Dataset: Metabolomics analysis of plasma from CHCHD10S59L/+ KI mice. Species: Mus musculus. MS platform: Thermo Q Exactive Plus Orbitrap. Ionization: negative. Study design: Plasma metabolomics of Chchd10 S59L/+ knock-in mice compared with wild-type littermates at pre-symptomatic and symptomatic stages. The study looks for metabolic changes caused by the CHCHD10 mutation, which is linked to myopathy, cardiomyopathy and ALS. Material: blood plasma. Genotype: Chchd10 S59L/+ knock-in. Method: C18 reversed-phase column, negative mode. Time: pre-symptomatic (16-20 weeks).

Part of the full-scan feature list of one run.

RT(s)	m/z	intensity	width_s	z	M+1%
634	257.140	4.6e5	6	1	16
634	272.151	1.0e6	3	1	15
634	213.113	6.4e5	4	1	16
634	166.924	1.9e5	66	-	-
634	117.918	6.7e5	11	-	-
634	214.108	5.4e5	7	-	-
634	170.118	2.5e5	9	-	-
635	118.926	3.8e5	1	-	-
635	366.241	2.2e5	4	-	-
636	128.949	6.3e5	6	-	-
636	271.156	3.1e5	4	-	-
636	548.371	2.5e5	3	1	45
636	403.198	2.4e5	5	-	-
636	217.017	2.0e5	6	-	-
636	305.138	4.0e5	4	-	-
636	169.086	2.6e5	3	-	-
636	97.930	1.7e5	4	-	-
636	117.918	7.4e5	2	-	-
636	100.932	7.2e5	1	-	-
636	413.267	7.1e5	3	1	21
636	441.171	5.8e5	4	-	-
636	589.390	4.8e5	3	1	34
636	110.975	4.1e5	5	-	-
636	146.938	3.4e5	100	-	-
636	225.132	3.1e5	11	-	-
636	100.925	2.8e5	78	-	-
636	453.192	2.0e5	5	-	-
636	159.102	6.1e5	9	-	-
636	245.013	4.3e5	5	-	-
636	682.320	3.8e5	8	-	-
636	273.135	3.8e5	4	1	22
636	503.214	3.1e5	3	-	-
636	613.320	2.3e5	8	-	-
636	259.119	1.9e5	5	-	-
637	114.933	8.0e5	140	-	-
637	145.050	7.9e5	67	-	-
637	164.927	4.8e5	215	-	-
637	225.113	3.3e5	5	-	-
637	415.282	1.9e5	3	-	-
637	267.144	1.9e5	26	-	-
637	317.161	1.8e5	5	-	-
637	442.173	1.7e5	4	-	-
637	438.232	3.3e5	4	-	-
637	185.081	2.8e5	4	-	-
637	132.867	2.6e5	12	-	-
637	351.193	2.2e5	4	-	-
637	467.313	2.0e5	3	-	-
637	141.091	1.7e5	4	-	-
638	132.942	3.7e5	6	-	-
638	308.224	2.1e5	3	-	-
638	266.140	1.9e5	4	-	-
638	132.922	7.9e5	121	-	-
638	388.235	4.1e5	6	-	-
638	383.208	2.0e5	8	-	-
638	327.193	1.8e5	8	-	-
638	208.061	4.9e5	4	-	-
638	164.071	3.7e5	4	-	-
638	117.918	8.0e5	38	-	-
638	407.217	4.6e5	3	1	23
638	118.926	3.8e5	5	-	-
638	326.234	3.4e5	3	-	-
639	612.317	6.4e5	9	-	-
639	299.151	3.6e5	3	1	22
639	199.134	2.0e5	7	-	-
639	303.145	2.0e5	4	-	-
639	200.129	1.1e6	3	1	12
639	254.140	2.0e5	5	-	-
640	268.117	2.7e5	3	-	-
640	341.245	3.8e5	3	1	22
640	537.221	2.0e5	5	-	-
641	259.155	2.5e5	3	-	-
641	309.133	6.8e5	4	1	15
641	346.235	3.4e5	3	1	20
642	538.351	2.3e5	3	1	31
642	144.074	2.1e5	9	-	-
643	364.227	1.7e5	7	-	-
643	225.074	8.0e5	3	1	11
643	211.059	6.9e5	8	-	-
643	241.145	6.9e5	6	-	-
643	305.062	3.0e5	3	-	-
643	113.096	2.6e5	4	-	-
643	348.955	1.7e5	5	-	-
644	185.118	2.1e5	3	-	-
644	241.106	4.2e5	2	-	-
644	448.948	2.9e5	4	-	-
644	306.135	2.0e5	8	1	21
644	280.967	2.5e5	5	-	-
645	118.926	3.7e5	6	-	-
645	253.145	6.1e5	3	1	17
646	285.171	3.2e5	5	-	-
646	207.102	2.3e5	3	-	-
646	197.118	8.0e5	3	1	14
646	367.069	4.4e5	4	1	16
646	305.138	2.8e5	4	-	-
646	337.038	3.0e5	4	1	22
646	453.248	1.7e5	2	-	-
646	308.224	1.7e5	4	-	-
646	299.082	8.3e5	3	1	16
646	326.234	3.3e5	3	-	-
646	153.128	1.7e5	3	-	-
